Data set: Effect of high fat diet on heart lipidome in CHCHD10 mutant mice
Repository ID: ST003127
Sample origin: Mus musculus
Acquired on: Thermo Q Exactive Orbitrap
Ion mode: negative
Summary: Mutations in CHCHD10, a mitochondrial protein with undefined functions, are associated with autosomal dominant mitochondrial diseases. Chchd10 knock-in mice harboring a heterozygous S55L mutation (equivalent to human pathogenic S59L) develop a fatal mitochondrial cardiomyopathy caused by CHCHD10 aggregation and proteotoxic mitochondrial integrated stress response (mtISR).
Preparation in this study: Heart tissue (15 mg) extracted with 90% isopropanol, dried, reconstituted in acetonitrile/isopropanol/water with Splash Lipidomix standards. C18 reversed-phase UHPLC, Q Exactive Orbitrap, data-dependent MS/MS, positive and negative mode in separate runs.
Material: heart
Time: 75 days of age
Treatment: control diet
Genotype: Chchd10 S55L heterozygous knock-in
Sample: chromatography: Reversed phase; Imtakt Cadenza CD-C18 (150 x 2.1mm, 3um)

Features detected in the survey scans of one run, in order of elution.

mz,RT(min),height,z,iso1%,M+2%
265.019,2.05,1.8e5,-,-,-
210.983,2.05,1.5e5,-,-,-
292.068,2.05,1.4e5,-,-,-
320.062,2.05,1.4e5,-,-,-
302.053,2.05,1.2e5,-,-,-
276.041,2.05,1.2e5,-,-,-
445.054,2.05,7.7e4,-,-,-
337.089,2.05,7.6e4,-,-,-
278.053,2.05,7.3e4,-,-,-
288.066,2.05,5.4e4,-,-,-
356.122,2.07,3.3e5,-,-,-
219.015,2.07,3.0e5,-,-,-
331.115,2.07,1.2e5,-,-,-
237.062,2.07,9.6e4,-,-,-
248.040,2.07,7.6e4,-,-,-
359.085,2.07,5.2e4,-,-,-
785.154,2.07,4.9e4,-,-,-
288.084,2.07,4.6e4,-,-,-
238.076,2.07,4.5e4,-,-,-
229.156,2.07,4.4e4,-,-,-
269.088,2.09,2.9e5,-,-,-
395.062,2.09,1.7e5,-,-,-
332.097,2.09,7.9e4,-,-,-
253.093,2.09,7.4e4,-,-,-
611.146,2.09,7.3e4,-,-,-
247.063,2.09,5.7e4,-,-,-
585.882,2.09,4.4e4,-,-,-
251.995,2.11,5.1e5,-,-,-
277.074,2.11,4.1e5,1,8,-
236.021,2.11,2.7e5,-,-,-
258.050,2.11,2.2e5,-,-,-
274.034,2.11,1.3e5,-,-,-
276.078,2.11,1.1e5,-,-,-
309.047,2.11,1.1e5,-,-,-
392.121,2.11,1.0e5,-,-,-
273.050,2.11,9.3e4,-,-,-
361.089,2.11,9.1e4,-,-,-
216.069,2.11,8.9e4,-,-,-
341.080,2.11,8.9e4,-,-,-
366.051,2.11,8.8e4,-,-,-
